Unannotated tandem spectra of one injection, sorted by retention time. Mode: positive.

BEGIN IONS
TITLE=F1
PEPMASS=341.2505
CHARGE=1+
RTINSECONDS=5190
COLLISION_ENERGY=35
323.239 100
305.241 5
299.315 3
247.183 8
211.160 2
187.052 2
END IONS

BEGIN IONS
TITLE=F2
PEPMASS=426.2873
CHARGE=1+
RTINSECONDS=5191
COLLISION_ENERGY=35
409.255 8
408.301 100
403.218 7
395.103 2
390.938 16
381.272 10
380.414 12
366.266 3
365.236 3
359.197 8
357.180 2
345.801 6
341.225 3
303.061 4
298.176 3
283.977 4
281.041 6
279.926 2
254.070 11
245.249 12
233.111 6
228.966 7
221.078 2
215.112 6
214.035 4
210.922 6
172.826 3
143.052 5
END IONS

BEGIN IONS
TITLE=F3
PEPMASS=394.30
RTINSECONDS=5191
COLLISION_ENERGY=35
376.159 57
363.247 10
359.123 22
358.426 57
353.355 15
348.272 20
334.193 13
327.331 26
323.318 71
322.136 24
314.998 14
311.129 54
309.319 59
303.971 100
300.677 15
285.254 34
219.220 12
210.988 9
202.858 19
199.014 14
189.024 8
187.189 18
166.942 32
159.014 23
147.120 14
132.838 19
END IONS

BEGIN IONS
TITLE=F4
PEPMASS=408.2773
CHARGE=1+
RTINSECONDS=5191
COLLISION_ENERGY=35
392.991 7
391.478 29
390.277 100
377.147 9
372.691 22
366.090 8
362.222 17
359.051 28
357.396 5
341.392 47
323.266 11
318.997 39
313.258 6
297.223 10
270.921 6
267.296 6
265.161 41
255.207 10
216.975 11
206.977 8
195.087 8
191.008 8
173.188 5
171.140 6
169.143 9
155.108 9
142.015 6
132.914 18
END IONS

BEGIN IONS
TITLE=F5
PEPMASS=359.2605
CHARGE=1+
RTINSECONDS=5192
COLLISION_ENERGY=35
341.292 100
328.004 3
326.372 3
323.884 3
315.280 3
265.280 14
233.270 3
120.976 2
END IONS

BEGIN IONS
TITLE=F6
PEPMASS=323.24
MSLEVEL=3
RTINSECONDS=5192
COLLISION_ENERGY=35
305.283 100
295.381 3
287.214 12
281.514 3
279.318 4
277.336 9
271.198 5
266.931 3
264.915 6
263.237 7
247.352 20
245.268 23
239.134 5
221.276 11
207.397 3
205.295 11
197.165 23
183.045 49
169.020 31
166.913 3
161.122 3
157.075 7
151.126 8
149.084 3
133.015 3
121.134 4
116.745 4
109.049 8
END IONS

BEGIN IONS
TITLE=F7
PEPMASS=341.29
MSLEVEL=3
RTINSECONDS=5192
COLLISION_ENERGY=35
323.297 100
305.116 3
299.268 13
285.261 6
269.302 5
251.464 61
247.285 6
237.057 3
234.826 8
233.264 49
223.337 7
220.927 7
201.229 7
196.672 3
191.687 3
187.095 17
179.155 3
175.082 6
173.063 36
171.368 13
168.920 6
164.275 4
160.942 5
149.224 18
135.056 14
109.075 4
106.858 4
END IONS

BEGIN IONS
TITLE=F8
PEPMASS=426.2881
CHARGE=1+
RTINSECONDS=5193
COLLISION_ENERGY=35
409.192 17
408.340 100
395.031 3
391.430 11
389.918 19
380.438 12
377.327 15
372.172 2
367.094 3
357.128 9
341.874 7
332.074 8
328.225 6
314.259 4
312.020 3
297.992 10
282.084 5
276.112 6
265.107 5
259.139 4
257.009 3
242.886 16
227.149 24
221.122 6
210.773 8
209.207 3
158.997 4
122.990 4
END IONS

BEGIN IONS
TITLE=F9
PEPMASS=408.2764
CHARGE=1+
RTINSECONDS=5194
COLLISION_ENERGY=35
390.858 99
390.080 48
378.275 16
373.448 13
372.843 12
363.295 8
359.085 52
358.237 10
355.304 31
352.391 13
341.001 100
318.844 11
312.365 17
287.094 14
273.212 20
265.240 25
260.200 11
255.300 11
242.994 13
239.282 9
235.235 6
225.088 15
215.132 10
202.897 7
185.118 9
182.943 17
145.072 14
135.116 15
END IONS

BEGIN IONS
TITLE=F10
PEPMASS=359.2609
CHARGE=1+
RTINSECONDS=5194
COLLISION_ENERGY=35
344.132 3
341.238 100
323.391 4
313.234 2
265.199 14
247.169 3
135.094 3
END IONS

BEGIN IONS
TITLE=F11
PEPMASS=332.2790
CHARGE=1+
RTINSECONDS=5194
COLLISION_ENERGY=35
314.795 94
314.009 49
303.200 29
302.320 16
300.989 48
297.183 50
296.349 33
294.358 48
291.084 25
283.008 100
279.117 91
278.271 21
276.208 11
274.923 16
265.238 12
259.920 40
254.980 32
252.068 15
251.222 15
241.202 24
239.261 9
189.071 14
186.951 11
183.066 10
156.054 11
141.142 24
135.070 20
133.036 13
END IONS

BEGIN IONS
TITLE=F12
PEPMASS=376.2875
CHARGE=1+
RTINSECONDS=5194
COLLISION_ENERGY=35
359.182 43
358.397 38
348.195 8
345.017 8
341.321 100
333.015 5
331.186 2
327.270 25
312.303 3
309.133 3
291.699 3
279.040 8
239.063 6
235.271 4
198.023 3
189.238 4
183.206 2
169.169 6
154.899 3
153.049 2
145.094 3
111.118 2
END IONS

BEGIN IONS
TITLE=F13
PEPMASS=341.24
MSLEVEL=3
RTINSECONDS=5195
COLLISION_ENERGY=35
323.397 100
258.979 19
251.475 16
244.979 7
235.406 35
215.165 6
212.302 4
210.986 7
177.253 16
158.967 11
150.952 15
135.098 5
128.911 19
121.291 40
END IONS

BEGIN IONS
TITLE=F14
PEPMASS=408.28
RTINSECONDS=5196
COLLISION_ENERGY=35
399.211 13
391.275 30
390.325 100
389.378 10
379.112 7
372.996 24
371.886 8
367.080 16
359.237 27
356.920 7
355.264 10
341.230 51
310.756 6
286.938 8
284.897 6
267.206 13
265.174 12
259.240 6
253.029 9
227.116 11
219.210 5
201.131 19
187.070 9
179.153 6
171.026 8
166.899 7
159.145 5
131.035 9
END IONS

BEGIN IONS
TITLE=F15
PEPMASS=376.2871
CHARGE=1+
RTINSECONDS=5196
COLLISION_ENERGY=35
361.327 2
359.086 32
358.111 30
349.334 9
345.199 10
344.308 4
341.096 100
334.962 6
327.244 18
313.993 3
313.216 5
308.944 2
297.966 2
291.326 6
288.293 3
277.217 6
274.310 11
271.327 3
230.203 2
228.846 2
196.031 2
194.970 2
189.907 3
189.206 2
153.090 3
139.125 3
134.976 3
125.063 3
END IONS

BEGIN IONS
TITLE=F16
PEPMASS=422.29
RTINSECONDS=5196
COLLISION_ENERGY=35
405.353 19
404.290 79
393.826 11
390.893 28
387.452 14
380.752 10
376.254 26
375.175 9
373.380 38
372.762 29
364.284 11
357.330 49
355.187 79
339.393 45
337.369 67
327.123 30
288.085 15
281.134 30
270.140 22
265.203 100
261.103 15
258.976 13
247.041 11
220.973 19
215.067 17
196.866 19
179.202 21
147.088 15
END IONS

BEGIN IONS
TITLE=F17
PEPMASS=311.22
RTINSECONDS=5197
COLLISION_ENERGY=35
293.195 100
283.300 2
275.301 14
267.167 2
255.153 2
253.166 9
251.296 7
211.241 2
180.997 4
142.916 2
END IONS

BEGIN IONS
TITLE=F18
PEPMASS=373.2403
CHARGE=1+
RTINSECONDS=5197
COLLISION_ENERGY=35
358.259 2
356.304 4
355.293 100
344.004 3
342.164 11
327.263 4
324.184 2
306.831 3
301.242 2
290.883 3
284.977 3
281.329 16
279.190 13
275.247 3
273.780 3
269.295 4
264.962 10
259.303 5
243.102 5
239.082 4
227.143 4
223.185 3
202.978 3
187.097 3
183.108 3
172.974 7
162.923 2
158.826 3
END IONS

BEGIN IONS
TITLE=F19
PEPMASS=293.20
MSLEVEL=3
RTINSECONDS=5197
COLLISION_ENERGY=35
275.182 100
257.499 20
251.211 18
237.116 21
235.234 13
227.241 4
218.740 9
212.910 17
209.084 32
197.099 17
193.169 10
179.238 3
173.137 5
163.368 9
158.802 12
152.899 8
151.065 12
122.905 6
111.143 28
END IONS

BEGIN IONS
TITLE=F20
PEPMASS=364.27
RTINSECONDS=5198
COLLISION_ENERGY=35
348.117 14
347.110 64
346.243 100
337.395 5
304.900 10
297.264 17
285.112 5
281.343 7
279.096 4
243.019 5
219.222 40
202.773 7
200.999 8
177.101 9
133.094 24
119.108 11
END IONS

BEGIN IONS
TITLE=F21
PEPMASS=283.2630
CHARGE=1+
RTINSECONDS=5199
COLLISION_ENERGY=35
274.138 6
265.134 100
255.050 4
247.216 30
241.254 6
239.303 5
224.955 17
223.084 2
201.119 2
198.959 2
184.960 2
183.205 6
182.195 2
176.980 3
169.032 3
165.133 3
148.885 4
135.037 10
121.102 4
114.945 4
111.093 2
108.980 3
106.946 2
100.919 5
95.022 4
END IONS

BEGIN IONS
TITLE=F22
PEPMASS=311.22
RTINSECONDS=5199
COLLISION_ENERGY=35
293.168 100
275.057 15
267.053 2
265.108 4
253.239 15
250.907 3
241.268 2
235.217 4
225.027 2
211.155 4
197.089 5
182.888 3
179.034 2
END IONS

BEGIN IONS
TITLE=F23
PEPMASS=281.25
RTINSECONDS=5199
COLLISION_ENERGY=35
272.208 7
264.243 30
263.150 100
250.188 7
245.275 69
239.219 21
225.197 3
223.183 15
221.116 8
209.136 2
208.100 4
200.187 4
199.019 4
193.082 5
191.037 4
189.071 8
182.027 2
175.104 8
168.909 6
163.206 6
155.013 3
147.017 6
135.143 3
133.047 7
126.928 2
121.153 3
97.066 3
95.006 6
END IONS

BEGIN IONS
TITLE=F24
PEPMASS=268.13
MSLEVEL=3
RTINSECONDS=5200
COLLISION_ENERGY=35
252.220 6
212.075 100
END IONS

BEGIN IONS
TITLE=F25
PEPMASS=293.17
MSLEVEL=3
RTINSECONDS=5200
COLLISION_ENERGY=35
275.329 100
265.584 3
257.017 5
251.298 19
247.221 4
235.148 21
233.335 19
230.801 5
217.194 6
209.230 18
202.965 5
193.075 5
191.211 5
188.922 8
182.839 3
181.001 10
175.191 4
167.053 5
165.036 4
161.221 7
149.079 3
141.202 3
138.832 10
137.419 6
125.078 5
110.739 6
108.875 7
98.840 6
END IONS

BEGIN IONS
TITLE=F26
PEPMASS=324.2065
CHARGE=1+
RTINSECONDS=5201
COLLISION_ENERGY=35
268.157 100
212.099 4
END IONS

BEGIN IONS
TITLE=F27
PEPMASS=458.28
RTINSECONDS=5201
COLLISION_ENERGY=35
449.827 22
441.296 29
440.048 100
434.660 7
423.358 23
421.413 6
420.426 5
412.486 7
407.819 16
400.091 8
388.203 13
387.163 8
369.244 8
366.298 4
353.255 6
350.360 6
342.874 10
334.995 7
305.146 7
298.332 12
283.058 5
261.274 8
229.106 6
205.237 11
191.164 6
182.954 6
180.081 8
179.057 10
END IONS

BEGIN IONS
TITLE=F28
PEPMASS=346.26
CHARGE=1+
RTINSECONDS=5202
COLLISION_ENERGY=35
329.182 42
328.298 100
314.837 25
311.280 42
310.388 11
297.275 8
293.303 33
283.133 8
279.214 41
275.020 12
269.257 13
268.081 9
267.286 18
265.332 8
251.147 16
242.281 11
237.144 8
233.109 15
227.276 15
193.042 12
177.014 14
171.144 9
169.034 14
154.908 22
151.184 16
136.984 7
124.985 11
122.933 7
END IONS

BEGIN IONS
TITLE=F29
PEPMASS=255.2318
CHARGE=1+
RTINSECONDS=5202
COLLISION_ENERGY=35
237.215 100
219.235 30
212.980 2
211.125 2
199.128 2
197.080 2
195.137 2
185.115 7
180.961 3
177.161 2
171.072 11
162.917 2
157.000 4
END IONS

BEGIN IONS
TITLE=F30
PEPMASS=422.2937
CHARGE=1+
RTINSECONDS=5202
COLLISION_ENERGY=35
405.166 33
404.239 100
392.155 10
390.903 11
386.988 13
386.201 15
380.381 15
373.043 25
369.385 5
357.428 23
355.322 25
338.970 6
337.133 37
330.208 4
294.205 7
278.912 5
277.261 6
273.312 30
270.977 7
265.219 44
247.219 5
239.237 23
217.194 5
197.199 9
172.952 12
171.140 6
135.081 8
129.057 6
END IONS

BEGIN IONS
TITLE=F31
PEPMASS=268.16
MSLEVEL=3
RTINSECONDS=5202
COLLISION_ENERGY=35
252.123 7
212.074 100
END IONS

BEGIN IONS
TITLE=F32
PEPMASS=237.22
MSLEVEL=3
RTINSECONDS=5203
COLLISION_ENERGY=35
219.274 100
208.854 2
179.099 4
162.997 5
155.001 3
136.945 4
134.977 3
122.927 4
108.881 4
97.279 2
95.016 4
78.900 3
END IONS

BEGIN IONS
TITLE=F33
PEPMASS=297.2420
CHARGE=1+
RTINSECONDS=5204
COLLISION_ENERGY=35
279.256 100
260.718 5
243.079 5
239.230 10
213.101 2
196.961 4
152.945 3
END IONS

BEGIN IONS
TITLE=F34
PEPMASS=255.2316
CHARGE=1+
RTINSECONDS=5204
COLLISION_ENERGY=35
237.144 100
219.228 22
213.137 3
209.219 4
199.060 5
197.168 3
185.110 10
171.108 5
157.039 5
142.910 5
135.055 2
124.988 2
END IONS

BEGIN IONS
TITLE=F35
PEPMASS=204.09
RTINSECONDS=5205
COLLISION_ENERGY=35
187.089 3
186.092 48
167.938 89
161.974 2
155.906 22
149.957 5
144.896 9
143.907 100
137.991 22
126.919 4
125.979 47
113.985 45
95.936 13
END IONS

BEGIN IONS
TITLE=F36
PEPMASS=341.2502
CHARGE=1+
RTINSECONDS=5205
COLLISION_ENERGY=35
325.255 100
307.257 11
301.170 6
228.214 5
158.945 2
END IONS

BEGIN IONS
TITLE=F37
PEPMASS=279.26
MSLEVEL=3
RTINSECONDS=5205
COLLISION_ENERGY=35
261.188 100
251.324 19
243.198 24
237.237 32
233.402 7
222.901 4
221.142 38
219.370 7
205.024 7
203.350 14
197.376 5
193.140 4
183.096 17
182.259 3
169.084 15
165.071 3
163.190 3
161.113 6
153.131 7
149.061 3
146.996 12
145.059 3
141.016 4
137.095 5
108.998 7
99.048 10
97.144 10
94.919 4
END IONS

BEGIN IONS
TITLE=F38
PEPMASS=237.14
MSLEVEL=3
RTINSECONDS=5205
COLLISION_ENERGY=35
219.284 100
209.208 2
205.135 3
181.095 2
177.308 3
166.835 3
163.146 10
149.177 4
135.184 4
133.212 3
123.188 3
109.015 3
END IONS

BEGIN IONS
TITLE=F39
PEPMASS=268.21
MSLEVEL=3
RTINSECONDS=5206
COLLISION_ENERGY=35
252.067 6
212.054 100
END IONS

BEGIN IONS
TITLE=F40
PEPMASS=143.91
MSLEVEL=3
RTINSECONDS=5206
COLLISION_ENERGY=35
125.958 100
END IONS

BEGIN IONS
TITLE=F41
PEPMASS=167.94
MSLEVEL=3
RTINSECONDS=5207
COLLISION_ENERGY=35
154.678 4
149.991 53
138.022 5
126.872 12
125.979 100
122.102 15
109.989 10
END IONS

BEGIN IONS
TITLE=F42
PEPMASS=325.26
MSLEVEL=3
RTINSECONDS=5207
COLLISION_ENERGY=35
307.225 100
297.300 3
279.102 2
261.415 4
249.276 7
247.231 8
242.795 2
241.200 5
225.079 5
210.921 5
207.176 8
198.250 3
185.024 5
183.260 3
171.123 4
168.907 4
163.090 3
155.329 7
150.868 4
136.967 3
131.021 9
123.214 3
119.727 3
116.902 8
111.031 3
109.099 3
97.063 2
END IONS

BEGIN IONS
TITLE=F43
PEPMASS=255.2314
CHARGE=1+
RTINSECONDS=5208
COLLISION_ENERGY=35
237.133 100
219.191 17
213.114 3
199.081 5
185.032 7
171.048 5
157.114 3
END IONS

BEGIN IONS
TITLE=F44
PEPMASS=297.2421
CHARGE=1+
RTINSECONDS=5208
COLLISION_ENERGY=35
279.311 100
261.121 12
257.059 2
255.031 2
251.123 3
242.951 6
239.123 8
225.104 3
211.156 2
203.227 3
196.960 3
182.964 4
153.056 4
108.964 3
END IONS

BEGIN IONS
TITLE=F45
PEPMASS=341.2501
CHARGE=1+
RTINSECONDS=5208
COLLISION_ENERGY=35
325.270 100
307.227 10
301.208 4
298.258 2
297.029 3
294.138 5
276.310 3
273.069 3
END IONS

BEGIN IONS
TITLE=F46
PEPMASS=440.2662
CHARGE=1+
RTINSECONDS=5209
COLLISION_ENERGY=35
423.397 39
422.391 100
417.183 9
405.021 25
399.098 26
395.888 10
394.742 6
393.283 17
390.346 13
387.110 27
386.200 9
378.401 9
373.075 9
368.063 6
366.297 14
344.998 12
338.986 33
326.152 11
315.076 21
290.344 12
277.238 10
268.279 14
255.282 8
211.247 8
201.096 12
187.863 22
157.041 11
140.946 10
END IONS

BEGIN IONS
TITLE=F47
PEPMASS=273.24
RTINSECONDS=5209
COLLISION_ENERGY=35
256.156 15
255.169 100
245.082 4
243.065 12
237.156 7
231.248 14
227.183 5
225.149 3
218.938 4
217.159 5
209.249 6
197.096 5
184.983 5
179.217 6
176.004 5
145.034 9
126.930 5
107.048 3
94.943 4
81.051 5
END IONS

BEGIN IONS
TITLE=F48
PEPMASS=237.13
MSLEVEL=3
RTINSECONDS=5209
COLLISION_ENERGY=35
219.252 100
209.034 2
191.342 3
181.182 5
163.060 7
149.131 9
137.180 3
135.167 8
123.132 6
94.985 4
81.084 3
END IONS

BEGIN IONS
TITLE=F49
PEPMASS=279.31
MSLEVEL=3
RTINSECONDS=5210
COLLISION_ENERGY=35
261.291 100
243.102 18
237.299 20
235.198 3
233.203 10
221.112 18
219.127 6
209.143 12
203.391 22
196.718 6
191.184 3
186.885 3
183.139 17
179.426 8
175.018 9
169.236 11
163.177 6
159.044 5
155.303 8
149.080 9
147.140 12
131.027 6
125.401 7
119.287 16
106.786 6
105.081 3
END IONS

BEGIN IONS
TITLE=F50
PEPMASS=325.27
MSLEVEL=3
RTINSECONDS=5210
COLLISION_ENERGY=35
309.298 2
307.287 100
297.268 2
283.355 2
254.964 2
249.176 5
247.279 22
217.338 2
213.147 5
209.023 6
199.187 5
198.329 4
195.053 3
185.154 8
180.961 3
171.132 5
169.202 7
156.817 2
130.960 3
125.013 3
121.041 2
95.232 2
END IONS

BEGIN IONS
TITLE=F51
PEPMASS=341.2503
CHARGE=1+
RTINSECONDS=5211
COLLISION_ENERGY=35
323.354 100
305.092 3
299.166 3
247.287 5
187.039 3
135.074 2
121.044 3
END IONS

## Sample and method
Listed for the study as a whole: food metagenome, blank sample
MS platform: LTQ-FT (Thermo Fisher Scientific)
This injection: food: Lactic acid bacteria beverages; organism: food metagenome
Study: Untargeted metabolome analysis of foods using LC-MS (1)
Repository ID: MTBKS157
